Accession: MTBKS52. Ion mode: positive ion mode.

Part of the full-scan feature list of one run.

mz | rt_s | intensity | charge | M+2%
112.967 | 44 | 1.3e2 | - | -
444.825 | 44 | 1.3e2 | 1 | -
231.922 | 44 | 1.3e2 | 1 | -
702.785 | 44 | 1.1e2 | - | -
441.877 | 44 | 8.7e1 | - | -
270.946 | 44 | 8.4e1 | - | -
412.922 | 44 | 8.1e1 | - | -
557.848 | 44 | 7.2e1 | - | -
140.959 | 44 | 3.4e2 | - | -
201.972 | 44 | 9.6e1 | - | -
494.806 | 46 | 9.9e1 | - | -
274.872 | 47 | 6.0e2 | - | -
526.754 | 47 | 2.3e2 | - | -
190.910 | 47 | 2.3e2 | - | -
442.792 | 47 | 2.1e2 | - | -
510.779 | 47 | 1.9e2 | - | -
276.871 | 47 | 1.7e2 | - | -
426.821 | 47 | 1.4e2 | - | -
290.844 | 48 | 1.8e3 | - | -
206.880 | 48 | 1.3e3 | - | -
122.922 | 48 | 1.0e3 | - | -
292.845 | 48 | 6.5e2 | - | -
616.669 | 48 | 2.3e2 | - | -
448.748 | 48 | 1.8e2 | - | -
208.883 | 48 | 3.7e2 | - | -
124.922 | 48 | 1.9e2 | - | -
196.871 | 48 | 1.4e2 | - | -
776.577 | 48 | 1.0e2 | - | -
112.895 | 49 | 6.9e2 | - | -
208.970 | 49 | 6.2e2 | - | -
222.988 | 49 | 3.2e2 | - | -
204.868 | 49 | 3.0e2 | - | -
175.116 | 50 | 3.9e2 | - | -
222.028 | 50 | 9.8e1 | - | -
105.109 | 50 | 8.7e1 | - | -
184.069 | 51 | 7.9e1 | - | -
348.774 | 51 | 7.4e1 | - | -
130.045 | 51 | 4.4e2 | - | -
310.825 | 51 | 7.8e1 | - | -
148.056 | 52 | 4.8e2 | - | -
203.051 | 52 | 1.5e2 | - | -
104.069 | 52 | 1.5e2 | - | -
102.052 | 52 | 1.2e2 | - | -
147.073 | 52 | 2.7e2 | - | -
219.025 | 52 | 2.3e2 | - | -
215.016 | 52 | 1.7e2 | - | -
455.112 | 54 | 3.6e2 | - | -
138.052 | 54 | 2.5e2 | - | -
293.060 | 55 | 6.4e2 | - | -
116.066 | 55 | 4.3e2 | - | -
263.014 | 55 | 3.8e2 | - | -
247.042 | 55 | 1.9e2 | - | -
725.190 | 56 | 9.3e1 | - | -
543.127 | 56 | 9.3e2 | 1 | 15
335.061 | 56 | 3.8e2 | - | -
490.177 | 56 | 2.5e2 | - | -
127.036 | 56 | 2.4e2 | - | -
489.188 | 56 | 1.9e2 | - | -
527.156 | 56 | 1.7e2 | - | -
123.054 | 56 | 1.2e2 | - | -
145.048 | 56 | 1.2e2 | - | -
163.058 | 56 | 9.4e1 | - | -
867.246 | 56 | 9.1e1 | - | -
1408.408 | 56 | 8.4e1 | - | -
1066.295 | 56 | 7.8e1 | 1 | -
161.090 | 56 | 7.2e1 | - | -
348.065 | 57 | 9.0e2 | - | -
276.119 | 57 | 2.7e2 | - | -
261.037 | 57 | 9.5e1 | - | -
381.057 | 57 | 3.3e3 | - | -
382.074 | 57 | 1.2e3 | - | -
383.073 | 57 | 9.1e2 | 1 | -
723.190 | 57 | 4.9e2 | - | -
366.106 | 57 | 2.3e2 | 1 | -
738.142 | 57 | 1.0e2 | - | -
673.175 | 57 | 9.2e1 | - | -
708.214 | 57 | 8.5e1 | - | -
517.003 | 59 | 1.6e2 | 1 | -
501.027 | 59 | 7.3e1 | - | -
843.148 | 59 | 7.1e1 | 1 | -
118.084 | 60 | 1.6e2 | - | -
460.199 | 60 | 1.2e2 | - | -
242.989 | 74 | 1.3e2 | - | -
118.084 | 77 | 1.9e2 | - | -
348.063 | 78 | 1.0e3 | - | -
349.073 | 78 | 1.9e2 | - | -
146.093 | 78 | 1.2e2 | - | -
185.005 | 81 | 2.0e2 | - | -
150.056 | 85 | 1.5e2 | - | -
133.030 | 85 | 1.1e2 | 1 | -
242.987 | 90 | 1.5e2 | - | -
169.012 | 90 | 1.2e2 | - | -
227.017 | 91 | 8.2e1 | - | -
437.968 | 92 | 2.1e2 | - | -
139.001 | 92 | 1.6e2 | - | -
393.981 | 93 | 2.3e2 | 1 | -
437.973 | 93 | 1.9e2 | - | -
129.017 | 93 | 1.7e2 | - | -
438.974 | 93 | 1.5e2 | - | -
337.087 | 107 | 3.1e2 | 2 | -
673.177 | 107 | 1.7e2 | - | -
337.589 | 107 | 8.2e1 | - | -
165.048 | 109 | 6.0e2 | - | -
123.040 | 109 | 5.8e2 | - | -
166.056 | 109 | 9.6e1 | - | -
643.164 | 109 | 7.5e2 | 1 | -
514.122 | 109 | 1.2e2 | - | -
124.047 | 109 | 7.6e1 | - | -
322.079 | 110 | 5.4e2 | 2 | -
330.060 | 110 | 2.0e2 | - | -
696.082 | 110 | 7.7e1 | 1 | 30
322.082 | 110 | 4.0e2 | 2 | -
130.049 | 110 | 1.0e2 | - | -
229.154 | 110 | 7.6e1 | - | -
332.131 | 111 | 2.0e2 | - | -
332.135 | 111 | 1.3e2 | 1 | -
113.033 | 112 | 1.3e2 | - | -
613.155 | 113 | 4.0e2 | 1 | 17
307.076 | 113 | 3.5e2 | 2 | -
308.081 | 113 | 9.3e1 | - | -
355.070 | 113 | 6.9e1 | - | -
182.074 | 114 | 7.5e2 | - | -
165.049 | 114 | 4.9e2 | - | -
136.073 | 114 | 2.9e2 | 1 | -
183.082 | 114 | 1.3e2 | - | -
147.043 | 114 | 1.1e2 | - | -
346.053 | 114 | 2.0e2 | - | -
407.994 | 114 | 1.4e2 | - | -
166.057 | 114 | 8.2e1 | - | -
289.970 | 115 | 1.0e2 | - | -
101.022 | 115 | 1.8e2 | 1 | -
170.042 | 117 | 9.0e1 | - | -
348.069 | 118 | 3.0e2 | - | -
132.096 | 119 | 5.2e2 | - | -
269.106 | 120 | 3.6e2 | - | -
136.059 | 120 | 2.9e2 | - | -
152.055 | 123 | 1.4e2 | - | -
132.093 | 124 | 6.2e2 | - | -
133.102 | 124 | 9.3e1 | - | -
346.111 | 127 | 1.3e2 | - | -
334.158 | 128 | 1.4e2 | - | -
229.152 | 130 | 1.4e2 | - | -
261.145 | 132 | 9.4e1 | - | -
150.053 | 134 | 6.9e1 | - | -
203.139 | 136 | 8.7e1 | - | -
160.074 | 137 | 1.1e2 | - | -
203.136 | 137 | 8.5e1 | - | -
538.123 | 139 | 7.6e1 | - | -
158.961 | 139 | 8.7e1 | - | -
247.126 | 148 | 8.5e1 | - | -
158.960 | 149 | 8.0e1 | - | -
167.088 | 154 | 2.7e2 | - | -
121.083 | 154 | 1.9e2 | - | -
131.047 | 154 | 1.0e2 | - | -
434.154 | 154 | 1.0e2 | - | -
137.058 | 156 | 9.2e1 | - | -
434.159 | 157 | 1.6e2 | 1 | -
338.101 | 157 | 7.8e1 | - | -
384.112 | 159 | 1.5e2 | - | -
220.114 | 163 | 5.1e2 | - | -
404.145 | 163 | 1.0e2 | - | -
308.089 | 163 | 8.9e1 | - | -
219.130 | 164 | 1.7e2 | - | -
308.085 | 167 | 7.2e1 | - | -
322.210 | 167 | 9.2e1 | - | -
203.138 | 172 | 1.1e2 | - | -
219.047 | 172 | 8.5e1 | - | -
233.151 | 172 | 8.2e1 | - | -
474.168 | 176 | 5.5e2 | - | -
319.135 | 177 | 9.5e1 | - | -
158.960 | 183 | 1.0e2 | - | -
298.094 | 183 | 2.4e2 | - | -
501.122 | 184 | 2.0e2 | - | -
231.171 | 186 | 8.6e1 | - | -
235.141 | 187 | 8.2e1 | - | -
229.154 | 187 | 8.2e1 | - | -
448.190 | 189 | 5.7e2 | - | -
700.147 | 189 | 7.6e1 | - | -
205.094 | 192 | 4.5e2 | 1 | -
593.189 | 193 | 1.0e2 | - | -
307.166 | 195 | 1.1e2 | 1 | 10
561.232 | 196 | 4.9e2 | 1 | -
231.167 | 201 | 1.9e2 | - | -
611.149 | 211 | 7.3e1 | - | -
581.139 | 217 | 3.3e3 | 1 | 10
693.073 | 217 | 1.3e2 | 1 | -
563.132 | 217 | 7.6e1 | - | -
436.172 | 217 | 1.3e2 | - | -
158.963 | 217 | 8.8e1 | - | -
436.167 | 218 | 1.5e2 | - | -
438.188 | 218 | 2.0e2 | 1 | -
177.052 | 219 | 1.9e2 | - | -
401.152 | 223 | 1.2e2 | - | -
243.046 | 224 | 7.0e1 | - | -
408.177 | 226 | 1.1e2 | - | -
595.158 | 227 | 1.7e2 | 1 | -
265.154 | 227 | 8.7e1 | - | -
563.129 | 228 | 1.6e2 | - | -
581.122 | 228 | 6.5e3 | - | -
582.147 | 228 | 3.1e3 | 1 | 7
613.134 | 228 | 1.5e2 | - | -
1214.192 | 228 | 1.1e2 | 1 | -
608.099 | 228 | 9.8e1 | 2 | -
406.157 | 228 | 7.9e1 | - | -
681.073 | 228 | 7.1e1 | - | -
1161.281 | 229 | 2.0e2 | - | -
580.138 | 229 | 1.5e2 | - | -
1162.301 | 229 | 1.2e2 | - | -
406.163 | 230 | 8.3e1 | - | -
581.138 | 232 | 4.1e3 | - | -
408.176 | 232 | 1.1e2 | - | -
1161.285 | 232 | 8.8e1 | - | -
245.184 | 232 | 1.7e2 | - | -
565.142 | 233 | 3.9e3 | 1 | 10
547.139 | 234 | 1.1e2 | - | -
665.077 | 235 | 1.0e2 | - | -
611.148 | 236 | 4.9e3 | 1 | 10
664.061 | 236 | 1.1e2 | - | -
610.152 | 236 | 1.0e2 | - | -
643.141 | 236 | 8.9e1 | - | -
633.134 | 236 | 7.1e1 | - | -
515.135 | 237 | 1.3e2 | - | -
727.197 | 238 | 1.5e2 | - | -
337.052 | 241 | 1.8e2 | - | -
652.807 | 243 | 9.4e1 | 2 | -
1182.203 | 244 | 1.3e2 | - | -
1747.360 | 244 | 7.9e1 | - | -
566.150 | 244 | 4.1e3 | 1 | 7
547.137 | 244 | 3.6e2 | - | -
1129.294 | 244 | 2.5e2 | - | -
245.184 | 244 | 2.1e2 | - | -
1693.434 | 244 | 2.0e2 | 1 | 48
587.138 | 244 | 1.3e2 | - | -
1151.276 | 244 | 7.6e1 | - | -
566.857 | 245 | 9.2e1 | - | -
956.118 | 245 | 1.2e2 | 1 | -
727.202 | 245 | 1.0e2 | - | -
340.068 | 246 | 6.8e2 | 1 | -
730.044 | 246 | 1.6e2 | 1 | -
437.987 | 246 | 1.3e2 | - | -
449.098 | 248 | 1.5e3 | - | -
450.107 | 248 | 4.1e2 | 1 | -
618.062 | 250 | 8.6e1 | - | -
566.150 | 250 | 2.2e3 | 1 | 6
587.132 | 250 | 1.2e2 | 1 | -
1183.224 | 250 | 6.9e1 | - | -
236.174 | 256 | 5.5e2 | - | -
1242.223 | 257 | 1.0e2 | 1 | -
596.161 | 258 | 2.4e3 | 1 | -
648.070 | 258 | 1.8e2 | - | -
649.077 | 258 | 1.5e2 | 1 | 35
617.136 | 258 | 1.3e2 | - | -
480.218 | 261 | 5.0e2 | 1 | 7
179.068 | 263 | 1.3e2 | - | -
395.091 | 263 | 7.1e1 | - | -
757.190 | 264 | 4.2e3 | 1 | 12
787.199 | 265 | 3.3e3 | 1 | 13
647.152 | 265 | 1.0e2 | - | -
463.120 | 265 | 1.0e2 | - | -
482.231 | 266 | 6.0e2 | 1 | -
678.074 | 266 | 1.4e2 | - | -
625.163 | 266 | 5.2e3 | 1 | 14
679.087 | 266 | 1.2e2 | - | -
535.138 | 267 | 4.3e2 | 1 | 10
535.136 | 268 | 3.8e2 | - | -
480.216 | 268 | 5.0e2 | 1 | -
579.164 | 269 | 1.8e2 | 1 | -
482.231 | 270 | 3.1e2 | - | -
683.136 | 272 | 9.0e2 | 1 | 10
653.130 | 272 | 1.0e2 | 1 | -
433.109 | 274 | 3.2e2 | 1 | -
158.960 | 277 | 1.2e2 | - | -
581.147 | 278 | 1.0e2 | - | -
339.068 | 279 | 3.3e2 | - | -
347.163 | 279 | 1.6e2 | - | -
520.194 | 279 | 8.0e1 | - | -
503.187 | 280 | 3.6e2 | 1 | -
757.185 | 280 | 2.6e2 | 1 | 11
669.151 | 280 | 1.7e2 | - | -
323.125 | 280 | 8.1e1 | - | -
341.134 | 280 | 7.9e1 | - | -
538.223 | 280 | 7.8e1 | - | -
757.193 | 280 | 3.1e2 | 1 | 9
593.147 | 280 | 9.5e1 | - | -
147.043 | 282 | 1.4e2 | - | -
463.118 | 283 | 3.8e2 | 1 | -
449.099 | 284 | 1.0e3 | 1 | -
339.070 | 285 | 1.7e2 | - | -
479.113 | 286 | 1.3e2 | 1 | -
321.055 | 287 | 8.7e1 | - | -
158.958 | 288 | 9.8e1 | - | -
801.212 | 291 | 6.2e3 | 1 | 12
147.042 | 291 | 7.7e1 | - | -
741.194 | 292 | 4.2e3 | 1 | 10
177.051 | 292 | 1.2e2 | - | -
805.221 | 292 | 7.0e1 | - | -
331.076 | 292 | 3.5e2 | 1 | -
493.127 | 292 | 3.4e2 | 1 | -
825.131 | 292 | 1.2e2 | - | -
772.206 | 293 | 3.6e3 | 1 | 8
794.168 | 293 | 8.2e1 | - | -
793.181 | 293 | 1.4e2 | - | -
655.181 | 295 | 2.9e2 | 1 | -
385.122 | 295 | 8.8e1 | - | -
347.072 | 295 | 8.3e1 | - | -
624.273 | 300 | 8.1e1 | - | -
639.183 | 302 | 1.3e3 | 1 | 8
569.309 | 303 | 7.3e1 | 2 | -
609.172 | 304 | 3.8e2 | 1 | -
113.963 | 305 | 7.1e1 | - | -
577.146 | 306 | 4.5e2 | - | -
625.170 | 307 | 3.0e2 | 1 | -
741.194 | 308 | 6.0e2 | 1 | 13
595.165 | 308 | 1.1e2 | 1 | -
552.253 | 308 | 8.1e1 | - | -
801.218 | 309 | 1.3e2 | 1 | 21
787.200 | 309 | 1.1e2 | - | -
771.210 | 310 | 4.7e2 | - | -
158.959 | 310 | 1.3e2 | - | -
771.203 | 311 | 4.8e2 | - | -
639.187 | 311 | 7.7e1 | - | -
433.107 | 313 | 2.4e2 | - | -
353.081 | 315 | 3.9e2 | 1 | -
859.182 | 316 | 6.6e2 | 1 | 16
891.173 | 316 | 7.3e1 | - | -
588.073 | 318 | 9.7e1 | - | -
493.112 | 318 | 4.3e3 | - | -
494.123 | 318 | 1.8e3 | - | -
985.248 | 318 | 1.4e3 | 1 | 16
495.135 | 318 | 5.2e2 | 1 | -
492.122 | 318 | 1.2e2 | - | -
331.079 | 318 | 1.1e2 | - | -
829.180 | 318 | 9.7e1 | - | -
1038.163 | 319 | 1.4e2 | 1 | 36
592.045 | 319 | 7.6e1 | - | -
955.243 | 319 | 1.6e2 | 1 | -
463.116 | 320 | 1.0e3 | 1 | 7
659.191 | 328 | 9.2e1 | - | -
831.222 | 331 | 4.2e2 | 1 | 16
493.127 | 331 | 3.4e2 | 1 | -
719.208 | 332 | 3.1e2 | 1 | 8
771.207 | 332 | 1.3e2 | - | -
689.199 | 332 | 7.1e2 | 1 | 11
801.218 | 334 | 2.1e2 | - | -
158.957 | 335 | 1.4e2 | - | -
659.192 | 338 | 1.8e2 | - | -
719.209 | 339 | 1.1e2 | - | -
801.213 | 341 | 3.1e2 | 1 | -
689.198 | 343 | 7.6e2 | 1 | -
771.203 | 345 | 1.4e2 | 1 | -
213.144 | 346 | 8.4e1 | - | -
579.128 | 349 | 8.0e1 | 1 | -
699.185 | 363 | 1.9e2 | 1 | -
689.201 | 368 | 1.7e2 | 1 | 13
342.307 | 374 | 1.1e2 | 1 | -
689.204 | 377 | 8.0e1 | - | -
430.118 | 379 | 7.4e1 | - | -
113.963 | 397 | 7.6e1 | - | -
130.966 | 403 | 7.1e1 | - | -
128.951 | 416 | 7.5e1 | - | -
331.076 | 425 | 6.0e2 | 1 | -
527.150 | 427 | 2.8e2 | 1 | -
275.197 | 429 | 6.3e2 | 1 | -
711.368 | 429 | 2.8e2 | 1 | 45
383.150 | 429 | 1.2e2 | - | -
360.268 | 429 | 7.4e1 | - | -
351.209 | 430 | 6.4e2 | 1 | -
364.131 | 430 | 2.2e2 | - | -
195.136 | 430 | 2.0e2 | 1 | -
266.061 | 430 | 9.5e1 | - | -
385.148 | 430 | 8.6e1 | - | -
679.434 | 430 | 8.5e1 | - | -
293.209 | 430 | 3.8e2 | 1 | 3
195.134 | 430 | 1.8e2 | 1 | -
266.058 | 432 | 6.9e1 | - | -
128.949 | 437 | 7.2e1 | - | -
527.150 | 437 | 1.8e2 | - | -
186.957 | 438 | 7.3e1 | - | -
128.951 | 450 | 7.2e1 | - | -
165.126 | 451 | 9.5e1 | - | -
147.115 | 451 | 8.2e1 | - | -
612.293 | 455 | 7.3e1 | - | -
353.225 | 455 | 6.5e2 | - | -
714.394 | 455 | 4.7e2 | 1 | -
295.224 | 455 | 4.3e2 | 1 | 2
195.136 | 455 | 2.8e2 | - | -
717.406 | 455 | 1.7e2 | - | -
716.411 | 455 | 1.1e2 | - | -
385.162 | 455 | 1.1e2 | 1 | 78
213.146 | 455 | 8.8e1 | - | -
719.403 | 455 | 7.2e1 | - | -
277.214 | 456 | 2.7e2 | - | -
307.087 | 456 | 1.4e2 | 1 | -
366.149 | 456 | 1.2e2 | - | -
266.059 | 456 | 1.1e2 | - | -
149.131 | 456 | 9.6e1 | - | -
598.314 | 460 | 1.5e2 | - | -
599.315 | 460 | 1.3e2 | - | -
179.140 | 461 | 4.2e2 | 1 | -
161.130 | 461 | 3.1e2 | - | -
